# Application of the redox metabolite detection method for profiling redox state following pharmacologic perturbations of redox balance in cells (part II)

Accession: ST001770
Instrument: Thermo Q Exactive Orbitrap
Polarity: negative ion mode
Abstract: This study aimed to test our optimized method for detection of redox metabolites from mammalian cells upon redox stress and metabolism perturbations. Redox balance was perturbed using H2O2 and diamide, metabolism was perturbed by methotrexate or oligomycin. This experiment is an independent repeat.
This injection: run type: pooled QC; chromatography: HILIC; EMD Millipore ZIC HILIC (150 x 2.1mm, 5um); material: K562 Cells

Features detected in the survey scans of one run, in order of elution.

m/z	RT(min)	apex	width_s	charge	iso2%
214.996	8.36	6.5e4	17	-	-
247.040	8.36	5.5e4	6	-	-
122.025	8.36	5.4e4	72	-	-
414.930	8.36	5.3e4	9	-	-
127.004	8.36	5.2e4	31	-	-
196.065	8.36	4.8e4	15	-	-
512.849	8.36	3.7e4	9	-	-
228.982	8.36	3.3e4	4	-	-
329.153	8.36	3.1e4	13	-	-
199.134	8.36	2.8e4	9	-	-
232.925	8.36	2.8e4	4	-	-
328.757	8.36	2.7e4	9	-	-
264.781	8.36	2.6e4	4	-	-
114.031	8.36	2.5e4	9	-	-
572.805	8.36	2.3e4	9	-	-
492.852	8.36	2.2e4	9	-	-
238.109	8.36	2.1e4	7	-	-
346.892	8.38	5.3e4	5	-	-
432.896	8.38	3.2e4	8	-	-
306.763	8.38	3.2e4	7	-	-
248.804	8.38	2.8e4	4	-	-
304.765	8.38	2.6e4	4	-	-
128.892	8.39	2.1e5	9	-	-
152.884	8.39	1.8e5	13	-	-
150.887	8.39	1.5e5	13	-	-
268.801	8.39	1.5e5	9	-	-
180.991	8.39	1.4e5	13	-	-
270.798	8.39	1.2e5	8	-	-
83.014	8.39	1.1e5	20	-	-
146.867	8.39	1.0e5	9	-	-
110.926	8.39	9.4e4	11	-	-
330.920	8.39	7.5e4	4	-	-
126.904	8.39	7.1e4	13	-	-
244.023	8.39	7.0e4	11	-	-
154.881	8.39	6.3e4	11	-	-
275.054	8.39	5.8e4	18	-	-
112.923	8.39	5.6e4	11	-	-
196.985	8.39	5.3e4	195	-	-
306.013	8.39	5.0e4	9	-	-
210.932	8.39	4.8e4	13	-	-
247.004	8.39	4.6e4	16	-	-
262.784	8.39	4.4e4	6	-	-
201.077	8.39	4.0e4	9	-	-
326.760	8.39	4.0e4	9	-	-
312.909	8.39	4.0e4	7	-	-
246.806	8.39	3.6e4	7	-	-
286.912	8.39	3.6e4	7	-	-
268.914	8.39	3.6e4	6	-	-
222.992	8.39	3.1e4	7	-	-
324.763	8.39	3.0e4	5	-	-
258.921	8.39	3.0e4	4	-	-
434.894	8.39	2.3e4	9	-	-
419.934	8.39	2.1e4	7	-	-
332.917	8.41	2.5e4	9	-	-
337.042	8.41	2.4e4	13	-	-
266.804	8.43	1.1e5	10	-	-
96.922	8.43	7.1e4	11	-	-
208.845	8.43	5.9e4	9	-	-
182.988	8.43	5.1e4	11	-	-
162.843	8.43	3.9e4	9	-	-
112.012	8.43	3.8e4	28	-	-
108.937	8.43	3.6e4	15	-	-
156.968	8.43	3.6e4	20	-	-
144.007	8.43	3.5e4	11	-	-
154.928	8.43	3.5e4	13	-	-
363.972	8.43	3.5e4	10	-	-
361.975	8.43	3.4e4	11	-	-
272.795	8.43	3.3e4	11	-	-
421.931	8.43	3.0e4	11	-	-
222.978	8.43	2.9e4	12	-	-
223.076	8.43	2.4e4	8	-	-
280.207	8.43	2.2e4	17	-	-
76.970	8.47	1.7e5	155	-	-
226.987	8.47	5.2e4	9	-	-
290.088	8.47	3.8e4	11	-	-
319.031	8.47	3.1e4	5	-	-
240.882	8.47	2.9e4	7	-	-
258.848	8.47	2.3e4	4	-	-
93.018	8.47	2.2e4	17	-	-
134.865	8.50	1.7e5	26	-	-
136.863	8.50	8.7e4	13	-	-
176.826	8.50	5.1e4	9	-	-
201.802	8.50	4.7e4	20	-	-
137.025	8.50	2.8e4	9	-	-
247.994	8.50	2.8e4	11	-	-
228.205	8.50	2.2e4	20	-	-
246.898	8.52	2.3e4	5	-	-
156.943	8.54	6.1e4	22	-	-
116.973	8.54	5.0e4	11	-	-
180.958	8.54	4.9e4	13	-	-
116.960	8.54	4.7e4	26	-	-
224.013	8.54	4.1e4	10	-	-
180.926	8.54	3.8e4	9	-	-
246.930	8.54	3.4e4	4	-	-
250.948	8.54	2.3e4	11	-	-
140.072	8.54	2.2e4	9	-	-
130.095	8.54	2.2e4	11	-	-
207.103	8.54	2.2e4	9	-	-
176.010	8.57	1.1e5	11	-	-
188.940	8.57	9.1e4	13	-	-
84.009	8.57	9.1e4	133	-	-
140.966	8.57	4.3e4	17	-	-
222.915	8.57	4.1e4	12	-	-
223.997	8.57	3.6e4	14	-	-
187.002	8.57	3.2e4	17	-	-
249.171	8.57	2.6e4	6	-	-
255.822	8.57	2.6e4	9	-	-
144.976	8.57	2.6e4	9	-	-
180.067	8.57	2.5e4	13	-	-
174.956	8.57	2.2e4	9	-	-
228.932	8.59	5.2e4	10	-	-
293.011	8.59	2.4e4	7	-	-
259.091	8.61	1.4e5	7	-	-
83.014	8.61	9.0e4	9	-	-
200.042	8.61	6.2e4	11	-	-
96.977	8.61	5.1e4	30	-	-
200.054	8.61	5.0e4	9	-	-
206.047	8.61	4.6e4	13	-	-
173.082	8.61	4.3e4	46	-	-
305.052	8.61	3.7e4	7	-	-
99.045	8.61	3.5e4	135	-	-
158.031	8.61	3.5e4	11	-	-
158.979	8.61	3.3e4	13	-	-
245.997	8.61	3.0e4	8	-	-
168.050	8.61	3.0e4	13	-	-
307.085	8.61	2.8e4	7	-	-
75.995	8.61	2.3e4	17	-	-
263.995	8.61	2.3e4	8	-	-
390.145	8.61	2.2e4	9	-	-
76.991	8.61	2.1e4	15	-	-
308.099	8.63	1.5e5	13	1	-
88.040	8.65	1.3e5	7	-	-
122.968	8.65	7.8e4	28	-	-
144.002	8.65	7.8e4	48	-	-
174.041	8.65	7.0e4	35	-	-
74.025	8.65	6.3e4	20	-	-
116.929	8.65	5.2e4	20	-	-
397.019	8.65	5.2e4	8	-	-
127.999	8.65	3.9e4	13	-	-
123.062	8.65	3.4e4	9	-	-
222.024	8.65	2.9e4	8	-	-
411.013	8.65	2.9e4	9	-	-
213.002	8.65	2.6e4	9	-	-
242.104	8.65	2.6e4	17	-	-
170.082	8.65	2.4e4	20	-	-
275.013	8.65	2.3e4	15	-	-
391.001	8.65	2.2e4	7	-	-
306.100	8.65	2.2e4	13	-	-
295.103	8.65	2.2e4	8	-	-
90.971	8.68	2.3e5	63	-	-
310.078	8.68	2.1e5	11	-	-
292.067	8.68	2.1e5	10	1	12
271.102	8.68	7.7e4	8	-	-
75.045	8.68	7.1e4	83	-	-
176.044	8.68	6.9e4	17	-	-
295.886	8.68	6.8e4	10	-	-
238.109	8.68	3.8e4	12	-	-
242.176	8.68	3.6e4	12	-	-
111.020	8.68	3.6e4	17	-	-
224.083	8.68	3.5e4	6	-	-
127.004	8.68	3.4e4	15	-	-
282.034	8.68	3.0e4	22	-	-
241.145	8.68	2.9e4	17	-	-
228.988	8.68	2.4e4	9	-	-
251.165	8.68	2.3e4	6	-	-
236.174	8.68	2.2e4	9	-	-
334.126	8.72	1.3e5	17	-	-
242.080	8.72	1.2e5	11	-	-
211.002	8.72	4.7e4	13	-	-
294.135	8.72	4.6e4	29	-	-
91.040	8.72	3.9e4	28	-	-
227.072	8.72	3.3e4	10	-	-
439.149	8.72	3.3e4	13	-	-
136.041	8.72	3.1e4	26	-	-
323.080	8.72	2.9e4	24	-	-
141.056	8.72	2.7e4	9	-	-
234.158	8.72	2.5e4	20	-	-
277.145	8.72	2.5e4	17	-	-
335.017	8.72	2.4e4	22	-	-
314.097	8.72	2.2e4	6	-	-
328.117	8.74	7.3e4	9	-	-
324.058	8.74	6.9e4	12	-	-
293.052	8.74	5.6e4	24	-	-
316.117	8.74	3.9e4	9	-	-
328.079	8.76	1.7e5	12	1	-
88.004	8.76	1.4e5	28	-	-
192.989	8.76	1.4e5	13	-	-
307.114	8.76	1.3e5	11	-	-
163.074	8.76	9.7e4	17	-	-
664.120	8.76	8.5e4	13	-	-
226.049	8.76	7.1e4	9	-	-
170.043	8.76	6.8e4	15	-	-
132.030	8.76	5.5e4	26	-	-
125.024	8.76	5.1e4	37	-	-
346.090	8.76	4.9e4	18	-	-
250.021	8.76	4.5e4	15	-	-
288.120	8.76	4.5e4	9	-	-
540.217	8.76	4.4e4	10	-	-
282.071	8.76	4.3e4	10	-	-
327.057	8.76	4.3e4	22	-	-
